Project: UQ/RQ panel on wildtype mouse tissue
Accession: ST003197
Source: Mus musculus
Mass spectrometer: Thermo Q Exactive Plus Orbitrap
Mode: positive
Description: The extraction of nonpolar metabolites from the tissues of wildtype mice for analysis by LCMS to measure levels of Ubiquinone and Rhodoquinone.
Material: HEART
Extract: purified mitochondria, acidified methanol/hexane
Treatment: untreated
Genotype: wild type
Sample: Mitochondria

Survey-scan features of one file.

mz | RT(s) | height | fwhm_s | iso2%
776.554 | 620 | 1.9e4 | 5 | -
862.535 | 620 | 1.6e4 | 3 | -
926.522 | 620 | 2.5e4 | 3 | -
864.561 | 620 | 2.1e4 | 1 | -
874.717 | 620 | 1.5e4 | 3 | -
748.611 | 620 | 2.1e4 | 35 | -
693.527 | 621 | 1.6e4 | 4 | -
800.647 | 621 | 2.4e4 | 6 | -
842.561 | 621 | 2.2e4 | 5 | -
796.572 | 621 | 2.1e4 | 3 | -
752.542 | 621 | 1.8e4 | 5 | -
877.565 | 622 | 1.5e4 | 1 | -
893.648 | 622 | 1.4e4 | 11 | -
913.576 | 622 | 1.7e4 | 12 | -
864.566 | 622 | 1.9e4 | 1 | -
878.574 | 623 | 1.4e4 | 2 | -
801.685 | 623 | 2.3e4 | 22 | -
776.548 | 623 | 1.9e4 | 3 | -
926.535 | 623 | 2.5e4 | 5 | -
931.512 | 624 | 2.1e4 | 7 | -
796.572 | 624 | 1.8e4 | 8 | -
720.560 | 624 | 1.7e4 | 41 | -
752.535 | 624 | 1.6e4 | 3 | -
874.745 | 625 | 2.2e4 | 3 | -
832.585 | 625 | 1.9e4 | 11 | -
750.534 | 625 | 1.8e4 | 11 | -
845.611 | 625 | 1.5e4 | 1 | -
944.479 | 625 | 2.0e4 | 10 | -
830.676 | 625 | 1.4e4 | 1 | -
740.526 | 626 | 1.5e4 | 28 | -
892.659 | 626 | 2.0e4 | 3 | -
708.499 | 626 | 2.5e4 | 25 | -
794.577 | 627 | 1.8e4 | 24 | -
776.555 | 627 | 2.0e4 | 4 | -
912.571 | 627 | 2.1e4 | 16 | -
600.497 | 627 | 1.4e4 | 5 | -
843.665 | 627 | 1.4e4 | 4 | -
800.640 | 627 | 2.5e4 | 8 | -
861.529 | 627 | 1.7e4 | 20 | -
801.685 | 628 | 2.2e4 | 7 | -
752.529 | 628 | 1.4e4 | 1 | -
854.582 | 628 | 2.1e4 | 18 | 52
926.523 | 628 | 2.9e4 | 9 | -
944.489 | 628 | 1.9e4 | 21 | -
862.536 | 628 | 1.8e4 | 4 | -
820.593 | 629 | 1.6e4 | 28 | -
903.585 | 629 | 1.9e4 | 14 | -
908.644 | 629 | 1.9e4 | 11 | -
864.564 | 630 | 2.4e4 | 3 | -
874.743 | 630 | 2.3e4 | 5 | -
835.613 | 631 | 2.1e4 | 1 | -
832.588 | 631 | 2.0e4 | 7 | -
874.718 | 631 | 1.8e4 | 1 | -
883.605 | 631 | 1.4e4 | 8 | -
718.540 | 631 | 2.1e4 | 56 | -
752.538 | 631 | 1.8e4 | 8 | -
800.649 | 631 | 2.3e4 | 3 | -
732.550 | 632 | 2.2e4 | 33 | -
770.570 | 632 | 1.7e4 | 13 | -
843.665 | 632 | 1.6e4 | 6 | -
776.553 | 633 | 2.0e4 | 5 | -
862.538 | 633 | 1.5e4 | 3 | -
891.629 | 633 | 2.0e4 | 13 | -
801.692 | 633 | 1.7e4 | 1 | -
842.568 | 634 | 1.6e4 | 4 | -
903.585 | 634 | 1.8e4 | 2 | -
926.537 | 634 | 2.1e4 | 2 | -
908.628 | 635 | 2.0e4 | 3 | -
877.557 | 635 | 1.7e4 | 25 | -
800.641 | 635 | 2.2e4 | 8 | -
865.590 | 635 | 2.3e4 | 3 | -
820.590 | 635 | 1.5e4 | 4 | -
761.216 | 636 | 2.0e4 | 33 | -
878.569 | 636 | 1.7e4 | 11 | -
842.554 | 636 | 2.0e4 | 3 | -
862.550 | 636 | 1.6e4 | 2 | -
732.549 | 636 | 2.0e4 | 22 | -
796.572 | 637 | 1.9e4 | 25 | -
931.518 | 637 | 2.9e4 | 30 | -
835.622 | 637 | 2.8e4 | 9 | -
864.566 | 637 | 2.3e4 | 22 | -
752.538 | 637 | 1.6e4 | 8 | -
775.601 | 637 | 1.6e4 | 23 | -
876.558 | 637 | 3.1e4 | 44 | -
847.627 | 638 | 2.1e4 | 39 | -
908.644 | 638 | 1.8e4 | 2 | -
740.528 | 638 | 1.4e4 | 21 | -
842.568 | 638 | 1.7e4 | 2 | -
868.604 | 639 | 1.5e4 | 21 | -
748.627 | 639 | 1.8e4 | 1 | -
724.524 | 639 | 1.5e4 | 60 | -
927.755 | 640 | 2.6e4 | 64 | -
835.623 | 640 | 2.4e4 | 12 | -
926.523 | 640 | 2.8e4 | 6 | -
801.684 | 640 | 2.3e4 | 8 | -
854.578 | 640 | 1.9e4 | 2 | -
908.624 | 640 | 1.5e4 | 3 | -
873.639 | 640 | 1.4e4 | 6 | -
761.216 | 641 | 2.2e4 | 33 | -
862.538 | 641 | 1.6e4 | 5 | -
908.639 | 641 | 2.0e4 | 3 | -
776.567 | 642 | 1.5e4 | 2 | -
854.584 | 642 | 1.7e4 | 3 | -
730.572 | 642 | 1.5e4 | 4 | -
926.536 | 643 | 2.4e4 | 2 | -
708.499 | 643 | 2.5e4 | 29 | -
801.688 | 643 | 1.8e4 | 3 | -
842.557 | 643 | 1.7e4 | 3 | -
912.562 | 643 | 1.9e4 | 3 | -
764.508 | 644 | 2.1e4 | 3 | -
601.525 | 644 | 2.0e4 | 33 | -
862.545 | 644 | 1.7e4 | 2 | -
892.657 | 644 | 1.8e4 | 4 | -
903.588 | 644 | 2.3e4 | 6 | -
854.582 | 644 | 2.0e4 | 20 | -
601.516 | 644 | 1.5e4 | 2 | -
861.528 | 645 | 1.7e4 | 12 | -
730.580 | 645 | 1.6e4 | 1 | -
912.574 | 645 | 1.7e4 | 1 | -
926.521 | 645 | 2.5e4 | 3 | -
877.551 | 645 | 1.6e4 | 1 | -
723.508 | 645 | 1.6e4 | 26 | -
891.618 | 646 | 2.0e4 | 11 | -
862.537 | 646 | 1.7e4 | 1 | -
842.572 | 646 | 1.6e4 | 4 | -
908.626 | 646 | 1.5e4 | 4 | -
773.590 | 646 | 1.8e4 | 14 | -
742.539 | 647 | 2.1e4 | 2 | -
764.527 | 647 | 1.8e4 | 1 | -
877.553 | 647 | 1.7e4 | 18 | -
862.546 | 647 | 1.6e4 | 1 | -
874.719 | 647 | 1.9e4 | 2 | -
770.571 | 648 | 1.6e4 | 16 | -
908.643 | 648 | 1.8e4 | 2 | -
828.515 | 648 | 1.7e4 | 10 | -
800.643 | 648 | 2.4e4 | 3 | -
641.366 | 648 | 1.4e4 | 3 | -
776.554 | 649 | 1.8e4 | 9 | -
878.566 | 649 | 1.5e4 | 3 | -
944.479 | 649 | 1.5e4 | 1 | -
600.500 | 649 | 1.4e4 | 2 | -
794.579 | 649 | 1.4e4 | 17 | -
801.675 | 650 | 1.6e4 | 2 | -
775.601 | 650 | 1.4e4 | 18 | -
874.742 | 650 | 2.1e4 | 12 | -
800.643 | 650 | 2.2e4 | 1 | -
892.657 | 650 | 1.6e4 | 2 | -
742.545 | 651 | 2.0e4 | 26 | -
749.518 | 651 | 1.9e4 | 1 | -
903.587 | 651 | 1.8e4 | 5 | -
891.630 | 651 | 1.8e4 | 2 | -
842.560 | 651 | 1.6e4 | 3 | -
862.549 | 651 | 1.5e4 | 1 | -
800.632 | 651 | 2.2e4 | 1 | -
748.611 | 651 | 1.8e4 | 40 | -
872.635 | 651 | 1.7e4 | 28 | -
908.635 | 651 | 1.6e4 | 2 | -
776.563 | 652 | 1.8e4 | 3 | -
832.590 | 652 | 2.0e4 | 8 | -
801.685 | 652 | 1.9e4 | 7 | -
877.563 | 652 | 1.9e4 | 1 | -
764.526 | 652 | 1.8e4 | 5 | -
862.547 | 653 | 1.6e4 | 1 | -
800.646 | 653 | 1.8e4 | 1 | -
776.553 | 653 | 1.7e4 | 3 | -
861.532 | 653 | 1.4e4 | 2 | -
800.634 | 653 | 2.2e4 | 5 | -
890.611 | 654 | 2.8e4 | 13 | -
749.519 | 654 | 1.9e4 | 4 | -
912.567 | 654 | 1.9e4 | 11 | -
908.623 | 654 | 1.7e4 | 10 | -
752.535 | 654 | 1.5e4 | 7 | -
801.682 | 654 | 1.6e4 | 1 | -
844.456 | 654 | 1.7e4 | 3 | -
926.520 | 655 | 2.4e4 | 3 | -
832.594 | 655 | 1.6e4 | 2 | -
908.636 | 655 | 1.4e4 | 1 | -
903.566 | 656 | 1.4e4 | 2 | -
946.488 | 656 | 1.5e4 | 3 | -
796.570 | 657 | 1.7e4 | 17 | -
776.560 | 657 | 1.7e4 | 5 | -
749.518 | 657 | 1.6e4 | 3 | -
801.673 | 657 | 1.4e4 | 2 | -
844.606 | 658 | 2.2e4 | 9 | -
844.455 | 658 | 1.8e4 | 2 | -
862.516 | 658 | 1.9e4 | 3 | -
764.526 | 658 | 1.5e4 | 2 | -
708.502 | 659 | 2.2e4 | 2 | -
864.548 | 659 | 1.7e4 | 1 | -
601.517 | 659 | 1.6e4 | 1 | -
860.509 | 659 | 2.8e4 | 49 | 67
842.566 | 659 | 1.4e4 | 1 | -
947.482 | 659 | 1.7e4 | 9 | -
846.474 | 659 | 2.3e4 | 7 | -
835.626 | 659 | 2.1e4 | 1 | -
801.689 | 660 | 1.8e4 | 5 | -
912.553 | 660 | 1.7e4 | 4 | -
946.479 | 661 | 2.8e4 | 7 | -
892.457 | 661 | 1.7e4 | 4 | -
748.626 | 661 | 1.6e4 | 1 | -
